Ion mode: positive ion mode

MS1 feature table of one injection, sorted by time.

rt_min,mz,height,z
17.44,398.359,5.1e1,-
17.44,528.532,4.6e1,-
17.45,591.541,1.4e2,-
17.45,575.504,1.3e2,-
17.45,603.537,1.2e2,-
17.45,712.603,1.1e2,-
17.45,481.429,1.1e2,-
17.45,517.426,1.1e2,-
17.45,509.457,1.1e2,-
17.45,744.563,6.8e1,-
17.45,904.686,5.7e1,-
17.45,629.529,1.2e2,-
17.45,543.440,1.1e2,-
17.45,652.639,1.0e2,-
17.45,733.529,1.0e2,-
17.45,488.393,8.3e1,-
17.45,683.563,8.1e1,-
17.45,715.589,7.4e1,-
17.45,834.204,5.8e1,-
17.45,336.279,4.4e1,-
17.46,698.576,1.4e2,-
17.46,585.477,1.4e2,-
17.46,689.503,1.2e2,-
17.46,832.210,7.9e1,-
17.46,707.482,6.5e1,-
17.46,780.631,5.8e1,-
17.46,456.441,5.4e1,-
17.46,352.298,5.3e1,-
17.46,349.287,4.3e1,-
17.47,584.481,1.2e2,-
17.47,702.653,8.3e1,1
17.47,379.296,8.2e1,-
17.47,437.372,8.2e1,-
17.47,833.214,7.4e1,-
17.47,705.485,7.0e1,-
17.47,338.336,5.9e1,-
17.47,513.506,5.4e1,-
17.47,428.406,4.8e1,-
17.48,635.593,1.4e2,-
17.48,527.414,1.2e2,-
